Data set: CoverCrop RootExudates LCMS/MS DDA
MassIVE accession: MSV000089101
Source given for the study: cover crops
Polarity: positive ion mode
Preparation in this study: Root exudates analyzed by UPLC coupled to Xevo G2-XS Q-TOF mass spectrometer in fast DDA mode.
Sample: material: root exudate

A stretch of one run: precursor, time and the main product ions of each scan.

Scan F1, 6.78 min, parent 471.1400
149.023 / 100%
207.065 / 49%
265.107 / 37%
266.113 / 5%
150.024 / 4%
189.054 / 3%

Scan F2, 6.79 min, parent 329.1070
312.261 / 100%
288.096 / 93%
289.185 / 90%
172.054 / 81%
245.123 / 80%
288.110 / 71%
268.123 / 64%
275.099 / 62%
287.107 / 58%
123.088 / 57%

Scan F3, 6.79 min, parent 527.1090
265.106 / 100%
244.063 / 24%
160.079 / 15%
149.021 / 14%
207.070 / 14%
293.095 / 13%
287.097 / 11%
371.116 / 10%
266.112 / 9%
266.214 / 9%

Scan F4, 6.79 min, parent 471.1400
149.024 / 100%
207.065 / 42%
265.107 / 37%
189.054 / 6%
266.111 / 6%
150.026 / 5%
208.072 / 5%

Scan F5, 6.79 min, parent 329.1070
298.100 / 100%
287.107 / 57%
271.099 / 54%
275.073 / 41%
111.086 / 36%
132.047 / 36%
289.190 / 32%
288.090 / 31%
275.086 / 30%
272.095 / 28%

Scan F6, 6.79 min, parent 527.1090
265.104 / 100%
244.063 / 76%
265.123 / 45%
149.019 / 34%
262.079 / 29%
324.111 / 25%
263.041 / 24%
453.152 / 24%
322.245 / 21%
447.278 / 20%

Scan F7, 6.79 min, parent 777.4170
777.422 / 100%
705.565 / 4%
761.472 / 2%
492.816 / 2%
756.020 / 2%
611.793 / 2%
717.214 / 2%
172.120 / 2%
511.168 / 2%
733.894 / 1%

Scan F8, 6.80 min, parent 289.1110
171.079 / 100%
143.086 / 46%
257.115 / 35%
167.064 / 22%
93.073 / 17%
211.117 / 17%
258.113 / 14%
91.057 / 14%
212.118 / 13%
257.102 / 13%

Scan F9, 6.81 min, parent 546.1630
484.149 / 100%
485.153 / 30%
515.166 / 11%
369.110 / 4%
516.170 / 3%

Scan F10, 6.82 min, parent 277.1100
201.048 / 100%
93.072 / 91%
121.108 / 82%
108.086 / 61%
68.061 / 51%
141.077 / 45%
119.087 / 43%
121.066 / 39%
235.068 / 39%
147.119 / 39%

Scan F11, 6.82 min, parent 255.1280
109.102 / 100%
149.132 / 57%
212.148 / 56%
227.166 / 49%
111.080 / 45%
240.184 / 39%
241.183 / 38%
226.164 / 36%
137.099 / 36%
167.147 / 33%

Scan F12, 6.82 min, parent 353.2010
236.079 / 100%
160.076 / 91%
237.056 / 85%
213.121 / 81%
184.215 / 78%
181.104 / 73%
127.076 / 64%
186.045 / 60%
141.092 / 58%
209.081 / 58%

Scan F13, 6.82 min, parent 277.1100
119.089 / 100%
93.071 / 89%
201.050 / 76%
201.040 / 55%
105.072 / 52%
137.099 / 44%
234.079 / 42%
222.128 / 38%
262.159 / 38%
105.065 / 37%

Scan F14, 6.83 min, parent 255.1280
212.145 / 100%
109.102 / 81%
227.170 / 79%
149.134 / 75%
226.165 / 58%
225.148 / 51%
240.175 / 47%
167.144 / 46%
125.094 / 42%
151.149 / 38%

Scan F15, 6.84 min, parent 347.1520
123.080 / 100%
259.167 / 98%
201.133 / 76%
289.146 / 74%
301.187 / 69%
300.114 / 65%
209.080 / 55%
242.081 / 37%
245.110 / 37%
243.088 / 34%

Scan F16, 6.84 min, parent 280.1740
202.049 / 100%
201.044 / 24%
123.085 / 18%
224.137 / 11%
237.148 / 11%
263.168 / 10%
265.187 / 10%
250.157 / 9%
210.125 / 8%
236.153 / 8%

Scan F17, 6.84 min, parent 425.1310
112.112 / 100%
274.114 / 71%
305.130 / 52%
280.154 / 46%
104.108 / 33%
184.078 / 29%
298.189 / 23%
257.092 / 18%
407.335 / 18%
385.158 / 18%

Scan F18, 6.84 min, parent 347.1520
300.111 / 100%
259.169 / 97%
289.141 / 69%
274.118 / 65%
209.082 / 63%
257.102 / 55%
287.126 / 48%
123.085 / 46%
270.106 / 34%
271.132 / 33%

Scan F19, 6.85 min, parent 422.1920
387.153 / 100%
359.145 / 89%
80.050 / 85%
405.245 / 83%
99.044 / 81%
215.133 / 76%
365.148 / 76%
141.024 / 68%
404.232 / 67%
405.273 / 65%

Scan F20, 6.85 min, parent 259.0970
177.052 / 100%
177.042 / 31%
135.023 / 23%
188.156 / 22%
216.178 / 20%
175.139 / 15%
204.082 / 13%
203.166 / 13%
161.122 / 12%
178.052 / 12%

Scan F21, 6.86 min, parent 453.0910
207.067 / 100%
229.046 / 93%
149.023 / 64%
257.110 / 43%
265.107 / 37%
171.005 / 21%
288.125 / 15%
208.074 / 11%
230.051 / 10%
266.108 / 9%

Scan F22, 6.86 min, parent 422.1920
298.121 / 100%
227.088 / 97%
268.113 / 95%
347.169 / 89%
124.080 / 84%
163.153 / 81%
177.167 / 78%
163.121 / 73%
117.071 / 62%
205.028 / 58%

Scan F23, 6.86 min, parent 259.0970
177.046 / 100%
177.056 / 93%
231.097 / 26%
135.026 / 23%
136.075 / 22%
174.129 / 21%
189.152 / 20%
218.155 / 20%
136.941 / 20%
160.114 / 19%

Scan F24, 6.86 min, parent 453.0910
207.066 / 100%
229.047 / 84%
265.106 / 43%
149.024 / 38%
171.006 / 15%
257.110 / 14%
288.129 / 11%
265.121 / 8%
230.051 / 7%
208.065 / 5%

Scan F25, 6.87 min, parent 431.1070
149.023 / 100%
207.065 / 84%
297.039 / 37%
265.107 / 22%
189.055 / 17%
355.081 / 16%
208.071 / 6%
150.027 / 5%
298.043 / 4%
121.029 / 3%

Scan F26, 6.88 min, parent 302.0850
284.248 / 100%
201.879 / 81%
284.239 / 60%
135.085 / 58%
131.086 / 56%
160.085 / 52%
176.966 / 51%
184.183 / 50%
220.112 / 50%
287.117 / 49%

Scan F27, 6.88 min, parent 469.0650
149.023 / 100%
207.066 / 85%
216.071 / 58%
135.066 / 50%
295.154 / 49%
451.319 / 48%
319.222 / 43%
325.149 / 41%
145.050 / 40%
265.113 / 40%

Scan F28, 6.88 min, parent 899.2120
899.207 / 100%
469.082 / 17%
470.086 / 1%
411.039 / 1%
881.197 / 1%
265.107 / 1%
882.212 / 1%

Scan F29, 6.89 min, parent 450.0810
149.024 / 100%
352.999 / 95%
207.066 / 76%
411.038 / 45%
208.072 / 18%
189.057 / 17%
150.028 / 17%
354.002 / 15%
160.074 / 14%
204.981 / 13%

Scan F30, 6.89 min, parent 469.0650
149.023 / 100%
82.024 / 93%
160.084 / 83%
167.152 / 79%
375.288 / 75%
288.122 / 61%
288.193 / 52%
147.084 / 51%
107.056 / 49%
388.227 / 48%
